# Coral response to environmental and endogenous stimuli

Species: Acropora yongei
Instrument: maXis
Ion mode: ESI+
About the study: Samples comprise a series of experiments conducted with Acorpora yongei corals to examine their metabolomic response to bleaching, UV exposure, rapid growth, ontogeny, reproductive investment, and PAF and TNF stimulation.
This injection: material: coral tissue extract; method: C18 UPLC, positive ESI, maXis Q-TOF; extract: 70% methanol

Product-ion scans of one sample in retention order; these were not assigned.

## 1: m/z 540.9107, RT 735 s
539.2050 188
538.6201 126
538.5896 126
520.5678 114
403.3278 96
403.1748 105
362.1764 114
356.2395 86
307.1880 136
282.3161 185
275.1164 139
265.9578 83
242.9509 157
230.1483 102
226.9531 237
201.9578 179
200.9511 999
198.9963 166
173.0726 105
158.9695 126
150.1230 176
132.9875 120

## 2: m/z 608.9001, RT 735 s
490.3311 84
413.2724 89
395.7102 88
353.2071 88
348.1944 97
339.0419 107
336.9893 112
310.9386 97
289.1620 91
270.9794 139
268.9316 129
265.9612 118
226.9536 295
203.0312 110
202.9574 108
201.1328 84
200.9520 999
174.9523 97
158.9690 91
140.9596 86
135.0021 82
129.9821 93

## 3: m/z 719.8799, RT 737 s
447.9078 176
430.9127 234
404.9165 203
401.9318 173
393.3000 210
381.0847 203
380.9721 213
379.9139 284
378.9026 220
362.9274 173
336.9225 180
311.9375 230
310.9297 176
243.9447 356
242.9254 180
226.9517 999
216.9229 220
200.9482 301
198.9596 186
181.0804 180
168.1000 183
158.9618 339

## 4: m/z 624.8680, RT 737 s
546.8098 148
520.3418 154
488.8801 196
430.9105 265
421.9127 205
420.8921 145
408.3026 191
402.9477 196
393.8670 165
362.9257 154
354.8918 162
353.9174 447
352.9001 399
336.9181 154
294.9412 145
286.9728 159
284.9075 262
226.9514 999
217.1052 148
216.9218 276
200.9539 387
149.0275 154

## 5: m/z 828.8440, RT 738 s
826.9730 168
645.5063 178
579.1127 208
578.8589 201
572.8749 165
556.8591 165
501.9118 224
489.8730 218
430.9125 181
425.8791 165
422.8726 224
420.8851 689
419.0806 188
416.8713 178
353.9189 185
352.8973 524
294.9441 508
271.9785 234
226.9525 999
216.9180 241
164.1472 195
158.9641 244

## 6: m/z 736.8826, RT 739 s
733.5966 247
608.8773 169
600.9966 175
598.8378 203
532.8351 178
531.8663 184
530.8709 306
502.8664 156
499.9253 156
464.8950 181
432.9104 162
430.9018 275
377.9278 175
362.9259 253
326.9261 175
311.2076 140
265.9632 165
226.9512 999
200.9514 140
181.0879 165
158.9705 147
157.1074 140

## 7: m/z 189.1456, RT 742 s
175.1309 109
175.1014 105
174.1257 98
173.1035 84
160.1073 228
160.0897 107
159.0991 98
159.0790 98
156.0761 128
150.1258 113
149.1186 422
148.1131 113
146.0944 100
144.0783 94
135.0995 104
134.1230 219
134.0949 999
132.0818 102
131.0819 111
121.0833 109
118.0608 94
106.0626 105

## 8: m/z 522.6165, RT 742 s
520.3304 799
501.1667 477
480.2624 523
460.4651 569
455.2485 400
447.2627 738
445.3791 861
363.2393 615
357.1057 507
356.2900 953
335.1996 646
294.9557 999
283.1176 569
259.1170 384
253.0153 922
226.9473 784
200.9454 846
193.9268 630
186.8940 553
158.9625 922
123.0912 646
123.0404 630

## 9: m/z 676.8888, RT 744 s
634.8575 127
540.8898 270
498.8982 206
474.4589 145
473.9029 135
472.8932 441
451.2279 135
447.9094 127
404.9165 668
362.9247 125
340.2358 125
336.9264 999
294.9376 222
286.9548 155
270.9714 189
265.9620 125
243.9401 217
234.1192 133
226.9651 194
226.9458 306
200.9503 247
158.9622 143

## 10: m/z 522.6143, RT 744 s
520.3760 294
520.3442 264
520.2897 216
506.5633 294
481.2182 157
405.2223 245
385.1638 451
361.3190 411
307.1445 294
276.9335 568
270.3068 264
265.1423 421
252.9901 451
249.1602 470
226.9503 999
218.9115 382
203.0613 529
200.9514 421
193.0797 539
162.1359 451
158.9561 490
104.9934 411

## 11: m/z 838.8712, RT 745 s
634.8729 137
566.8759 113
498.9523 77
498.9023 421
492.8736 85
489.9001 76
437.8672 97
431.8951 128
430.9129 504
428.9223 103
404.9011 81
389.3474 76
363.9192 166
362.9258 999
294.9358 277
265.9591 88
226.9517 776
216.9309 76
200.9564 99
175.9528 77
173.0785 85
158.9626 130

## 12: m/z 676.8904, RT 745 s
657.6097 166
541.0095 170
540.8926 163
472.8941 405
471.1464 196
442.9416 180
430.8865 173
422.8972 166
405.9336 268
404.9098 522
401.9327 212
379.9101 212
362.9278 235
336.9261 999
270.9735 183
268.9442 176
227.9540 186
226.9493 526
203.0723 180
201.9564 242
200.9510 356
158.9633 389

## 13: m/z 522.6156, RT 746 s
519.3109 718
509.9408 640
488.8436 484
479.2678 702
460.2594 578
453.2797 967
410.1601 578
352.2179 593
324.2068 952
290.1320 578
276.9131 749
274.1382 937
271.3249 921
261.1452 671
252.8693 546
249.1582 624
239.0840 811
226.9545 578
200.9525 999
195.1117 687
158.9583 671
138.0696 859

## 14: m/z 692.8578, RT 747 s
569.2365 174
533.2438 158
517.4976 190
423.1194 168
394.8696 190
366.9207 197
354.9694 203
352.8945 284
336.9439 200
295.9413 206
294.9241 197
284.9056 203
278.0310 155
243.9332 193
227.9456 171
226.9500 735
218.9176 180
216.9204 999
200.9506 387
196.0753 197
158.9668 348
158.9632 280

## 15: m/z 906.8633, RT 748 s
855.8591 112
771.2675 121
634.8705 180
619.3316 110
568.8938 112
567.8814 119
566.8859 200
500.9142 132
498.8970 907
447.9105 108
432.9191 108
430.9142 999
422.8481 127
420.8819 123
407.0303 114
371.1669 156
362.9271 252
265.9746 112
227.9520 112
226.9532 707
198.9912 110
158.9653 119

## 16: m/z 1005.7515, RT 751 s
960.6958 183
935.7357 150
895.6415 150
879.6585 246
704.4893 162
702.8685 156
690.4822 147
566.8848 180
557.3584 162
551.4307 150
544.3918 159
488.8767 165
472.8955 162
430.9174 216
294.9448 162
253.0763 153
242.9226 144
226.9508 999
216.9173 156
200.9461 264
158.9652 333
90.9759 159

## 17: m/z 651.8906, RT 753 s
447.9050 159
381.2972 150
379.9128 150
364.9259 199
362.9213 169
342.9101 169
312.9901 184
310.9181 242
280.0423 181
263.8188 156
247.1306 175
246.9523 156
243.9398 527
234.0799 162
226.9480 999
216.9315 159
208.1007 153
205.1285 199
176.9737 196
174.9331 159
158.9640 285
129.9838 184

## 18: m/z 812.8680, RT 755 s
745.8462 161
718.8189 161
657.0469 190
608.8693 228
540.8838 382
476.9336 231
473.9140 329
472.9034 205
469.9230 221
430.9034 209
423.9315 225
404.9129 440
401.9438 164
362.9316 221
336.9240 190
294.9444 155
270.9804 174
226.9485 512
200.9510 234
158.9615 193
152.1362 177
150.1278 999

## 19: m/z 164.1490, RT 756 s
150.1191 44
149.1489 54
149.1195 277
148.1118 151
146.0824 57
138.0961 32
136.1057 185
135.1031 999
134.0957 819
134.0244 60
130.0681 34
124.0741 43
121.0867 87
120.0802 181
107.0730 42
106.0626 52
105.0577 64
104.0463 49
93.0553 45
91.0541 49

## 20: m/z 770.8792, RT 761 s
697.6540 47
634.8868 60
566.8854 76
498.8990 91
491.0479 55
430.9148 319
419.1541 42
364.9299 50
363.9234 56
362.9860 46
362.9257 370
352.9067 54
346.2870 55
325.8117 44
315.1806 57
296.8735 44
295.9415 78
294.9376 185
269.9966 65
227.9541 45
226.9505 999
158.9645 92

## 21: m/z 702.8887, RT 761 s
700.6113 48
599.5779 47
537.9191 41
453.3195 48
447.9036 40
446.9017 54
430.9126 64
420.9120 56
378.9036 47
362.9233 167
361.2250 43
353.9243 45
336.9228 43
336.1118 56
296.9489 42
294.9348 157
268.9283 52
228.9470 101
227.9638 85
226.9511 999
216.9278 43
158.9638 123

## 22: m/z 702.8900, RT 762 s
631.4324 63
548.0712 68
507.8647 48
437.1783 77
430.9169 166
414.2755 49
409.1431 49
397.1675 44
364.9305 44
363.9312 74
362.9789 62
362.9250 184
311.9283 47
297.0385 47
294.9364 178
256.9536 55
244.9677 47
226.9504 999
226.8807 51
175.0414 55
158.9644 53
150.1348 52

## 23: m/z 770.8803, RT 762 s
702.8740 55
636.7595 55
623.2922 51
585.2602 65
498.9228 75
465.2192 51
446.9065 51
431.9108 92
430.9146 314
420.1290 53
410.8597 54
363.9327 62
362.9248 354
306.9083 51
294.9386 214
250.1814 58
229.1466 53
226.9516 999
200.9490 51
198.9509 52
158.9628 114
102.9745 54

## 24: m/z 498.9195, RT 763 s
496.8213 47
428.2288 47
385.2336 51
365.1819 49
327.1503 65
324.1371 42
298.9250 41
296.9909 48
295.1041 78
294.9473 99
231.9420 51
229.2011 42
228.0847 48
227.9494 48
227.0879 60
226.9529 554
176.9705 44
159.9671 55
158.9637 999
134.0314 55
124.0453 57
90.9749 177

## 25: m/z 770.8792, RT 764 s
702.8567 88
634.8595 149
566.8889 436
540.9064 114
498.9010 407
488.9347 109
477.6775 86
470.9334 82
432.9257 96
431.9117 231
430.9102 999
420.8805 86
381.2247 77
369.0905 77
364.9556 93
363.9265 170
362.9220 577
361.3357 82
294.9390 209
265.9640 86
238.9748 91
226.9511 564

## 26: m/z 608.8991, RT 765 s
606.4215 56
606.3158 64
584.3199 60
421.2292 64
385.1804 64
377.3000 69
347.0044 61
337.9298 65
336.9358 78
295.1566 53
266.9526 61
243.9390 60
226.9499 156
204.0113 51
203.0673 48
202.9609 51
201.9532 57
200.9516 999
184.9879 58
163.0788 97
135.0072 60
78.9885 77

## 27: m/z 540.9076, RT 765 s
539.3683 130
538.5930 130
501.4205 141
481.2309 130
376.2879 152
374.9225 119
286.3136 111
270.9737 122
256.2982 116
230.9317 125
227.9533 119
219.1077 154
202.9836 144
201.9572 162
200.9980 165
200.9530 999
189.9882 149
158.9900 157
158.9632 244
141.0120 127
135.0022 114
108.9504 190

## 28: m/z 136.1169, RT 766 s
134.0954 305
122.0902 199
121.0879 999
120.0797 493
119.0715 46
118.0643 63
109.0829 21
107.0676 63
106.0644 239
105.0639 23
104.0467 34
103.0543 43
94.0632 43
93.0666 46
92.0506 24

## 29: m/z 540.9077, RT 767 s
505.7996 146
503.9081 219
495.2873 140
481.2419 95
450.9760 111
382.3094 120
338.2577 130
336.9250 108
335.1318 174
305.2408 124
294.9365 124
266.9905 120
265.9606 79
249.1156 206
243.9473 231
226.9498 339
200.9508 999
181.0857 171
158.9607 200
135.0378 143
135.0031 143
132.9874 101

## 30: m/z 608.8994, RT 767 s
607.3303 115
394.2462 124
378.9198 110
362.9261 124
336.9156 126
323.1524 113
322.9235 101
316.9857 117
306.8911 106
294.9482 122
268.9630 113
267.9311 126
265.9713 99
243.9440 101
236.9760 129
228.9600 122
226.9474 198
201.9604 99
200.9526 999
185.9899 110
158.9637 117
129.9865 117

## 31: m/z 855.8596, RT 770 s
785.4833 137
743.8329 129
552.5249 127
515.8786 232
481.8354 179
463.3495 171
449.9197 134
448.8917 224
447.8990 295
430.9059 192
378.9254 127
362.9256 211
321.2017 155
310.9377 127
243.9409 266
242.9224 127
226.9494 999
221.1172 129
216.9290 158
201.9630 124
158.9694 224
135.0030 137

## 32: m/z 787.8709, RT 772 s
608.8500 202
598.8735 172
582.8972 168
516.9388 182
448.9339 161
447.9011 256
446.8883 246
444.9286 212
430.8922 182
379.9019 202
378.9111 235
362.9191 212
352.9013 192
337.9187 172
336.9207 323
336.8330 175
294.9363 330
243.9418 259
226.9509 999
200.9506 188
158.9581 172
120.9387 165

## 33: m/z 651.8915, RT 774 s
606.3032 122
540.8600 135
418.8867 186
404.9121 154
393.2912 147
385.2693 131
325.0629 118
311.9179 218
310.9134 160
309.9818 118
294.1348 170
244.9908 170
243.9376 301
242.9423 118
228.9370 166
226.9498 999
216.9099 138
200.9531 323
167.0294 122
158.9630 791
150.1264 135
107.9698 183

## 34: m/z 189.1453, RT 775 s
174.9872 124
174.1273 183
174.1089 134
173.1019 106
171.0892 121
161.1027 113
160.1140 103
150.1457 209
150.1217 121
149.1171 976
148.1089 258
145.0850 98
136.1233 93
136.0975 170
134.8516 41
134.0939 999
133.0911 147
132.0788 157
120.0782 196
116.0448 175
108.9032 95

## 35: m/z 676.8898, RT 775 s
475.3528 146
472.8941 165
417.3316 173
404.9178 300
393.2946 176
384.0432 201
379.9086 149
366.8954 143
336.9245 360
309.1550 151
272.9160 168
271.9700 168
270.9731 270
265.9593 165
265.0825 217
242.9078 149
226.9547 228
216.9183 160
200.9505 999
197.9679 149
158.9626 286
135.0041 151

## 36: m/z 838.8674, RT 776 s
770.8692 113
634.8828 96
570.8991 87
566.8828 198
498.8994 173
431.9185 137
430.9113 999
420.8787 92
410.8504 83
390.7908 103
383.0321 83
362.9237 562
362.8793 136
353.9088 87
294.9373 353
226.9485 636
200.9512 123
176.1406 83
173.0760 164
158.9631 237
155.1031 93
135.0003 80

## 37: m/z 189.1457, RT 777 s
174.1228 123
173.1084 91
172.1095 54
160.1088 113
159.0905 107
157.0698 127
156.0638 121
150.1230 191
149.1176 604
148.1125 91
146.0992 127
135.0990 240
134.0949 999
129.8385 101
129.0573 79
119.0707 113
115.0549 68
106.0627 137

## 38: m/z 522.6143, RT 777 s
520.5804 577
476.3324 655
462.2393 702
405.2304 640
389.2933 640
386.1818 640
385.1812 609
350.1785 577
348.1778 843
336.1696 889
284.3011 562
277.3012 796
270.3167 686
269.1302 577
253.8804 765
252.9679 858
252.8825 640
226.9589 999
216.9255 624
208.8936 858
201.9540 655
162.9402 655

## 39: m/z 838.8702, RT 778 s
700.0057 91
684.9077 89
651.8621 135
642.8648 112
634.8806 112
583.8736 97
569.8876 109
566.8882 104
498.9034 217
431.9037 128
430.9127 999
420.8957 91
363.9341 99
362.9822 107
362.9257 950
336.9201 137
294.9385 155
239.9627 105
227.9537 127
226.9514 663
186.9924 104
158.9620 163

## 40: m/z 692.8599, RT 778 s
590.8721 221
556.8707 155
492.1068 190
489.8868 272
488.8731 243
472.9062 190
430.9267 190
422.8759 297
421.9129 212
420.8792 348
385.2733 158
379.1786 187
363.9184 205
362.9308 313
354.8897 303
352.8969 502
268.9511 177
227.9578 158
226.9517 999
216.9191 300
200.9477 183
158.9639 205

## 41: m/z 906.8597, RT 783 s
842.0129 115
838.8471 105
774.6880 103
706.8518 129
702.8564 178
650.8776 163
634.8851 252
567.8834 113
566.8824 270
499.8975 103
498.9002 591
431.9349 125
430.9148 912
422.8701 111
363.9398 153
362.9671 214
362.9235 589
336.9406 131
295.9348 109
226.9513 999
158.9603 192
134.9982 119

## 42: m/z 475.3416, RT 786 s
473.2791 142
472.7519 217
472.4750 166
460.3463 129
409.2792 118
344.9438 278
343.1203 118
333.1374 173
314.1108 118
310.9128 156
258.1476 129
249.1810 179
242.9437 149
227.0452 139
226.9505 122
206.8967 139
202.1890 132
200.9519 999
174.9542 596
169.0582 223
158.9613 135
136.0013 132

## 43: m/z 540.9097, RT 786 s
538.5605 83
475.3301 122
471.7010 79
469.3008 66
446.9352 88
378.9193 84
351.1926 92
336.9221 87
310.9279 143
279.1206 77
268.9445 66
242.9330 161
227.9457 71
226.9483 225
213.9783 66
202.9992 58
200.9516 999
197.9665 61
175.9534 67
174.9516 61
158.9651 157
134.9935 64

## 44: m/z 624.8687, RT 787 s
516.8506 99
480.8259 87
420.8792 127
417.9121 90
412.8663 90
411.9125 108
404.9060 82
400.8360 102
354.9133 95
352.8904 80
336.9245 156
294.9345 85
272.9146 95
227.9465 147
226.9522 999
218.9209 312
216.9195 600
202.9538 130
201.9457 127
200.9547 200
158.9654 371
140.9567 80

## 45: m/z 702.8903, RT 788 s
566.8907 23
498.8989 30
430.9128 139
363.9243 33
362.9237 247
294.9377 144
228.9541 29
227.9548 45
226.9511 999
158.9626 142
90.9738 33

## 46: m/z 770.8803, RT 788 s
702.8615 106
640.8525 38
634.8732 68
611.8565 29
566.8867 74
498.8937 160
488.8977 36
431.9175 37
430.9150 379
425.9077 40
364.9525 29
363.9370 98
362.9261 722
326.8900 33
294.9374 162
228.9577 44
227.9531 49
226.9507 999
217.1250 29
159.9665 49
158.9640 103
138.0630 30

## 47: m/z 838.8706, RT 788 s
770.8572 35
711.8335 39
702.8504 109
660.8102 40
634.8683 69
566.8886 206
499.8954 44
498.9019 181
446.8971 35
432.9160 43
431.9124 89
431.0133 38
430.9122 999
403.1941 36
364.9220 38
363.9244 92
362.9243 671
295.9447 55
294.9390 122
227.9456 33
226.9498 435
158.9632 94

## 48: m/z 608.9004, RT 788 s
607.2993 40
546.9011 45
514.8958 33
449.0032 38
446.9030 33
420.8463 37
410.1371 33
378.9187 48
362.9173 33
361.1680 48
336.9267 132
310.9318 40
294.9235 35
293.0111 33
268.9352 33
242.9324 56
227.0871 35
226.9520 125
219.0972 33
201.9567 37
200.9514 999
158.9645 178

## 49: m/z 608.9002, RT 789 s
580.2876 38
561.8686 32
514.8950 62
496.2218 32
446.8955 42
378.9143 37
362.9144 35
336.9268 290
310.9223 50
306.8943 32
306.1800 36
270.9690 34
268.9425 51
255.1161 40
226.9513 153
218.9651 36
200.9525 999
190.9238 34
181.0828 35
174.9382 37
158.9631 89
128.9514 38

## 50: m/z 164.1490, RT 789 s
151.0996 76
150.1153 85
149.1190 281
148.1095 434
147.0924 87
146.0943 76
136.1042 377
135.1040 880
134.0959 999
133.0882 81
132.0822 78
124.0739 68
122.0944 158
121.9879 53
121.0889 183
120.0790 339
119.0689 112
108.0770 87
107.0882 119
107.0738 105
91.0529 95
59.9421 73

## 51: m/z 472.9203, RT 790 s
471.3384 91
407.2652 113
383.1967 101
375.7572 59
335.2153 105
310.9207 93
307.8154 77
301.1065 85
267.0878 79
248.9427 111
227.9611 105
226.9560 336
201.9545 32
200.9520 999
180.9034 73
176.9529 133
174.9528 259
159.9719 79
158.9582 133
90.9721 87

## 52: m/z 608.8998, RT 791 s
518.8667 60
486.8352 84
473.1031 72
446.8960 111
404.9129 76
380.8900 61
343.1281 60
336.9272 261
334.9128 61
304.8998 61
298.9141 64
294.9361 68
268.9351 72
249.9547 66
226.9514 423
203.1456 64
202.9541 67
201.9588 85
200.9515 999
174.9308 73
158.9590 71
106.9461 59

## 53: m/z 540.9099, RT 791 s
539.3190 68
475.3307 71
472.7656 70
420.8307 64
402.8832 84
360.1557 61
338.1328 74
336.9117 67
312.8463 78
288.9278 64
277.1429 83
270.9820 68
244.9333 81
226.9510 250
218.9621 180
203.0420 67
201.9546 86
200.9518 999
174.9526 86
162.9355 75
158.9640 125
106.9503 70

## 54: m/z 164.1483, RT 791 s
150.1177 77
149.1439 22
149.1157 74
148.1130 25
147.0996 25
146.0996 91
137.1667 53
136.1089 94
135.1256 29
135.1040 999
134.0953 443
121.0861 73
120.0800 214
115.0555 56
91.0518 78

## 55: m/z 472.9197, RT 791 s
471.2609 164
447.3945 170
368.8719 98
346.8579 128
316.9039 107
312.8639 119
310.9135 125
304.9033 128
300.1093 161
289.0191 149
271.9066 140
264.9163 113
262.8827 122
242.9347 158
226.9505 119
201.9573 122
200.9529 999
199.9740 101
174.9492 253
158.9610 158
109.0620 175
90.9778 131

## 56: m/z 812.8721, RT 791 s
744.8535 193
676.8721 340
608.8895 565
540.8906 375
536.8539 180
528.8695 183
504.3230 173
498.9087 385
496.8381 170
473.8993 176
472.8986 536
430.9177 180
404.9170 493
363.9311 189
362.9202 327
336.9326 327
226.9544 999
197.0717 186
174.9413 170
150.1236 202
147.1238 202
106.9523 180

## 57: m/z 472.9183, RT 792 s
457.8222 219
416.8837 191
414.2102 238
407.3692 313
403.2145 257
397.8058 205
356.8658 215
349.0702 247
335.8784 168
306.8940 168
298.9104 233
298.1952 271
272.9444 182
262.9134 257
247.9041 173
246.9434 205
233.8457 215
216.9347 201
200.9509 999
174.9526 336
158.9605 313
148.9470 247

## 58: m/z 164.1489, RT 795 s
164.1449 229
162.1458 132
149.1167 343
148.1078 140
147.0943 52
146.0943 157
140.9516 140
136.1077 135
135.9383 63
135.1027 659
134.1667 57
134.0958 999
129.9291 126
122.0995 57
121.0873 478
120.9499 66
120.0801 149
119.0706 149
110.0615 175
106.0646 117
103.0508 149
94.0768 175

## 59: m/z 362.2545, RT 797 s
322.8496 892
321.1426 679
310.9043 693
309.9190 679
303.8875 693
296.9714 666
273.1107 786
257.8204 746
257.1083 706
250.8791 746
240.0509 866
226.9512 679
224.9469 666
208.9504 666
208.9188 879
201.9731 640
188.9184 999
186.9425 653
178.9296 732
160.9162 666
158.9254 813
132.9313 732

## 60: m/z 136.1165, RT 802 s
134.0968 168
123.1557 59
122.0925 137
121.0870 999
120.0812 150
119.9500 59
119.0754 83
116.9319 107
107.8599 76
107.0677 104
106.0622 231
105.0570 233
103.0522 111
